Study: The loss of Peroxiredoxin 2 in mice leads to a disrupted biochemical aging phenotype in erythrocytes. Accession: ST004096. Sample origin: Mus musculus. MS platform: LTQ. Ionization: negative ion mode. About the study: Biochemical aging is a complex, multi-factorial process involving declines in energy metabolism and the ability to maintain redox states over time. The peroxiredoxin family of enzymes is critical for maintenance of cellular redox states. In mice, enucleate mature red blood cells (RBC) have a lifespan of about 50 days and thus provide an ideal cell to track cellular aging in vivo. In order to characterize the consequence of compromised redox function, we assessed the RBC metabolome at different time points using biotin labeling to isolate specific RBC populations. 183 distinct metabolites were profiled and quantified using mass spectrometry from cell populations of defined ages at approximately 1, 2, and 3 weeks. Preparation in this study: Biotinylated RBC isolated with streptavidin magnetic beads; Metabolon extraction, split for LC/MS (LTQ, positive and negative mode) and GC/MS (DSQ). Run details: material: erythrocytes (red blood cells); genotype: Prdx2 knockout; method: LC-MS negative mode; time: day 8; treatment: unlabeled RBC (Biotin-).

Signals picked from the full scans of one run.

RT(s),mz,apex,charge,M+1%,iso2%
372,391.4,2.7e3,-,-,-
372,549.2,2.6e3,-,-,-
373,328.8,1.5e4,-,-,-
373,845.4,1.4e4,-,-,-
373,506.7,1.1e4,-,-,-
373,680.7,8.6e3,-,-,-
373,327.6,6.9e3,-,-,-
373,461.5,6.0e3,-,-,-
373,226.1,5.2e3,-,-,-
373,401.7,4.6e3,-,-,-
373,416.4,4.4e3,-,-,-
373,457.2,4.4e3,-,-,-
373,676.3,4.0e3,-,-,-
373,260.0,3.4e3,-,-,-
373,204.1,2.8e3,-,-,-
373,944.5,2.4e3,-,-,-
373,866.2,7.3e3,-,-,-
373,421.8,4.5e3,-,-,-
373,306.3,3.1e3,-,-,-
373,630.5,2.9e3,-,-,-
373,217.3,2.8e3,-,-,-
373,884.9,1.1e4,-,-,-
373,132.2,1.1e4,-,-,-
373,887.0,1.0e4,-,-,-
373,363.2,6.0e3,-,-,-
373,721.2,5.3e3,-,-,-
373,824.4,4.4e3,-,-,-
373,628.4,3.8e3,-,-,-
373,538.5,3.8e3,-,-,-
373,584.0,3.2e3,-,-,-
373,803.2,3.0e3,-,-,-
374,415.3,1.2e4,-,-,-
374,144.3,1.1e4,-,-,-
374,206.2,6.0e3,-,-,-
374,888.9,5.2e3,1,79,-
374,341.1,4.4e3,-,-,-
374,843.3,4.4e3,-,-,-
374,372.7,1.4e4,-,-,-
374,381.4,8.9e3,-,-,-
374,392.5,8.0e3,1,40,-
